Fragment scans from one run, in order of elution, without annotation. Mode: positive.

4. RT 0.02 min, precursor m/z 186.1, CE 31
strong (>30%): 167.1 169.1 170.0
medium (5-30%): 77.2 95.0 104.2 110.1 120.1 123.2 139.1 143.0 151.2 157.0 168.2
weak (<5%): 100.0 111.1 140.1 149.2

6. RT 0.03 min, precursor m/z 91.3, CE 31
strong (>30%): 73.1

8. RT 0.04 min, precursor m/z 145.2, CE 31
strong (>30%): 85.1 127.0
medium (5-30%): 86.2 99.1 103.2
weak (<5%): 102.0

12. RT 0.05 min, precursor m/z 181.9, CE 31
strong (>30%): 133.2 134.1 135.1
medium (5-30%): 136.1 163.2 164.0
weak (<5%): 154.2 162.1

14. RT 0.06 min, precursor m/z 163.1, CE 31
strong (>30%): 107.1
medium (5-30%): 89.2 105.2 117.0 119.1 132.0 134.0 135.0 144.2 145.1 146.0 147.1
weak (<5%): 101.1 118.1 121.1 127.1 131.0 136.0

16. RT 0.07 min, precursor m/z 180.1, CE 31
strong (>30%): 133.1 134.1 162.0 163.1
medium (5-30%): 135.2 151.1 152.1 161.1
weak (<5%): 123.1 132.1 137.2 138.2 145.0

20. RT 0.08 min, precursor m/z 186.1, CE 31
strong (>30%): 167.1 169.1 170.0
medium (5-30%): 77.1 95.1 104.2 110.1 120.1 123.1 139.1 142.9 151.2 157.1 168.2
weak (<5%): 111.2 125.1 126.2 140.2 149.1 158.2

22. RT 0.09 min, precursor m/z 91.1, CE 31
strong (>30%): 73.1

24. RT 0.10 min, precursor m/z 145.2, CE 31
strong (>30%): 85.1 127.0
medium (5-30%): 86.2 99.1 102.1 103.2

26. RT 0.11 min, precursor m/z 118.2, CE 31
strong (>30%): 72.1 100.1
medium (5-30%): 59.2 71.1 75.1 90.1 101.0 118.2
weak (<5%): 58.2 91.2 99.1

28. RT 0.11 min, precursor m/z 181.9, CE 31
strong (>30%): 133.2 134.1 135.1
medium (5-30%): 136.1 163.3 164.0
weak (<5%): 154.1 165.1

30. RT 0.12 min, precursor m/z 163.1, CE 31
strong (>30%): 107.1
medium (5-30%): 89.1 101.0 117.1 118.0 132.0 134.0 144.1 145.1 146.0
weak (<5%): 105.1 119.1 121.1 135.1 136.0 147.2

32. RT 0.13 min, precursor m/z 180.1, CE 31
strong (>30%): 133.2 134.1 162.0 163.1
medium (5-30%): 135.2 138.1 151.0 152.1 161.1
weak (<5%): 105.1 123.1 132.2 147.1

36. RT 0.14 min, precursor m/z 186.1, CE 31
strong (>30%): 167.1 169.1 170.0
medium (5-30%): 77.1 95.2 104.2 110.1 120.1 123.2 139.2 142.9 151.2 157.0 168.4
weak (<5%): 111.2 126.1 153.2 158.1

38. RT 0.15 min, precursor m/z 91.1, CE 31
strong (>30%): 73.1

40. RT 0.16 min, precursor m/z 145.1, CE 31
strong (>30%): 85.1 127.1
medium (5-30%): 86.1 99.1 102.0 103.1 126.3

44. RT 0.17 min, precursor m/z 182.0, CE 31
strong (>30%): 133.2 134.1 135.1
medium (5-30%): 105.1 136.1 163.3 164.0
weak (<5%): 153.1 154.2 162.0 165.1

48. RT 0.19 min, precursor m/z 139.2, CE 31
strong (>30%): 121.1
medium (5-30%): 83.1 95.1
weak (<5%): 81.1 93.1

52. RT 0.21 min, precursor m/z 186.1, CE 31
strong (>30%): 167.1 169.1 170.0
medium (5-30%): 77.1 95.0 104.1 110.1 120.1 123.2 139.1 143.0 151.2 157.1 168.2
weak (<5%): 111.1 140.1 149.2 150.6 158.1

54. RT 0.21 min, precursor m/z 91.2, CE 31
strong (>30%): 73.1

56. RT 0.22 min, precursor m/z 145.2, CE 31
strong (>30%): 85.1 127.1
medium (5-30%): 86.1 99.1 103.2
weak (<5%): 102.0

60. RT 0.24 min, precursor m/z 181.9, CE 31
strong (>30%): 133.2 134.2 135.1
medium (5-30%): 136.2 163.3 164.0

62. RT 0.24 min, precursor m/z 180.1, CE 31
strong (>30%): 133.1 134.1 162.0 163.1
medium (5-30%): 132.2 135.1 151.0 152.1 161.1
weak (<5%): 105.1 123.0 138.3 147.0 153.0

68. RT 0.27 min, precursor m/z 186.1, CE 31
strong (>30%): 167.1 169.0 170.1
medium (5-30%): 77.1 95.1 104.1 110.1 120.0 123.1 139.1 143.1 151.2 157.2 168.2
weak (<5%): 111.2 149.2

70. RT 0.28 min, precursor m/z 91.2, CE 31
strong (>30%): 73.1

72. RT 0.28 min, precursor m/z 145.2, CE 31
strong (>30%): 85.1 127.0
medium (5-30%): 86.2 99.1 103.2
weak (<5%): 102.0

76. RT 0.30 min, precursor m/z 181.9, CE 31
strong (>30%): 133.1 134.1 135.1 164.0
medium (5-30%): 136.2 163.3
weak (<5%): 153.2 154.1 162.0

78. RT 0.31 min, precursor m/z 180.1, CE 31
strong (>30%): 133.1 134.1 162.1 163.2
medium (5-30%): 132.1 135.2 151.0 152.1 161.3
weak (<5%): 105.1 123.2 145.1

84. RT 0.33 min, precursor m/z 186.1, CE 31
strong (>30%): 167.1 169.1 170.0
medium (5-30%): 77.1 95.0 104.0 110.2 120.1 123.2 139.2 143.1 150.9 157.1 168.2
weak (<5%): 111.2 140.2 149.1 158.2

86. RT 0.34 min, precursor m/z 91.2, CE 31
strong (>30%): 73.1

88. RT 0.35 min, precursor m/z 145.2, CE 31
strong (>30%): 85.1 127.0
medium (5-30%): 86.1 99.1 103.1
weak (<5%): 102.0

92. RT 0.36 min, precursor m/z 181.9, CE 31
strong (>30%): 133.1 134.1 135.1
medium (5-30%): 136.1 163.2 164.1
weak (<5%): 123.1 149.1 154.2 162.0 165.0

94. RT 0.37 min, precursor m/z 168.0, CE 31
strong (>30%): 121.2 139.1 149.0 150.0 151.1
medium (5-30%): 105.1 107.2 109.2 111.1 122.1 123.1 124.1 125.2 126.1 135.0 140.2
weak (<5%): 81.2 97.1 108.1 131.2 132.1 141.1

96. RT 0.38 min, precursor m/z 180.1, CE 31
strong (>30%): 133.1 134.1 162.0 163.1
medium (5-30%): 135.2 151.0 152.1 161.0
weak (<5%): 105.2 132.1 138.2 145.1 147.0

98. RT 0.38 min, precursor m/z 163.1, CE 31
strong (>30%): 107.1 132.0 133.9
medium (5-30%): 89.1 101.2 117.1 118.0 119.0 131.0 135.1 145.1 146.0 147.1
weak (<5%): 105.1 121.1 136.1 144.2

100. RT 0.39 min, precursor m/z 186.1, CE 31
strong (>30%): 167.1 168.2 169.0 170.1
medium (5-30%): 77.1 95.1 104.1 110.1 120.1 123.2 139.1 143.0 149.1 151.1 157.1
weak (<5%): 111.2 125.2 140.2 158.2

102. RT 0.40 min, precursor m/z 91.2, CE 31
strong (>30%): 73.1

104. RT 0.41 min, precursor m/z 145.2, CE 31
strong (>30%): 85.1 127.1
medium (5-30%): 86.2 99.1 103.2

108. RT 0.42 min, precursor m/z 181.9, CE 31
strong (>30%): 133.1 134.1 135.1
medium (5-30%): 136.2 163.2 164.0
weak (<5%): 105.0 148.9 153.1 154.1 162.0 165.1

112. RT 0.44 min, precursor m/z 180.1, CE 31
strong (>30%): 133.1 134.1 162.1 163.1
medium (5-30%): 105.1 132.2 135.2 138.2 145.0 146.9 151.0 152.0 161.1
weak (<5%): 119.0 121.2 123.2 137.1 150.2

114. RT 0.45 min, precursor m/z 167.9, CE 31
strong (>30%): 121.1 149.1 150.0 151.1
medium (5-30%): 95.2 105.1 107.3 109.3 122.1 123.2 125.1 134.9 139.1 140.2
weak (<5%): 81.2 108.6 111.1 124.1 126.2 131.2 136.1 138.2

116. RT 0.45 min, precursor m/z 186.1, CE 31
strong (>30%): 167.1 168.5 169.1 170.0
medium (5-30%): 77.2 95.1 104.2 110.0 120.1 123.1 139.1 143.0 149.1 151.2 157.1
weak (<5%): 100.0 111.1 140.2 153.2

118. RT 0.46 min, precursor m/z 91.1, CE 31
strong (>30%): 73.1
weak (<5%): 63.0 72.1

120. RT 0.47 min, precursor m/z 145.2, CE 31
strong (>30%): 85.1 127.0
medium (5-30%): 86.2 99.1 103.2

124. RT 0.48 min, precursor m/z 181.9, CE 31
strong (>30%): 133.1 134.1 135.1
medium (5-30%): 136.2 163.2 164.0
weak (<5%): 149.0 153.0 154.1 165.1

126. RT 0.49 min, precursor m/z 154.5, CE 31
strong (>30%): 109.1 136.0 137.1
medium (5-30%): 93.2 94.0 95.1 97.2 99.2 108.1 110.1 111.2 112.1 113.2 122.1 123.1 126.1 127.2 138.1 145.7
weak (<5%): 71.2 81.2 96.2 98.3 119.1

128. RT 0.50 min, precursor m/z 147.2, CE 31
strong (>30%): 72.1 129.2
medium (5-30%): 75.1 112.2 130.2
weak (<5%): 73.2

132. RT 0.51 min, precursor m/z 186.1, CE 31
strong (>30%): 167.1 169.1 170.1
medium (5-30%): 77.1 95.1 104.2 110.1 120.0 123.2 139.1 142.9 151.3 157.1 168.3
weak (<5%): 140.1 141.1 149.1 150.6 158.1

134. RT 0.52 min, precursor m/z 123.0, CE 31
strong (>30%): 81.1 95.2
medium (5-30%): 57.2 67.2 79.1 94.1 104.2 105.1 123.1
weak (<5%): 103.3 108.2

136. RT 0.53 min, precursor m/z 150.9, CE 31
strong (>30%): 107.1 123.1 132.0 133.1
medium (5-30%): 93.2 109.2 118.1 122.1 126.8
weak (<5%): 95.2 104.2 117.1 119.2 131.4

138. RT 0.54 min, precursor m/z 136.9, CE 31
strong (>30%): 92.9 118.0 119.0
medium (5-30%): 81.2 91.2 95.2 103.0 104.1 107.0 108.0 109.1 117.0
weak (<5%): 94.0 105.1 127.4 128.4 137.1

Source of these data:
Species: Rattus norvegicus
Instrument: Thermo Q Exactive Orbitrap
Study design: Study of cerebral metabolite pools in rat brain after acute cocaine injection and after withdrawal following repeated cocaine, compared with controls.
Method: positive mode, reversed phase C18-PFP
Material: brain tissue
Sample: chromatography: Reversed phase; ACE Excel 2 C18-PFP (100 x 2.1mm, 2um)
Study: Cocaine administration and withdrawal
Accession: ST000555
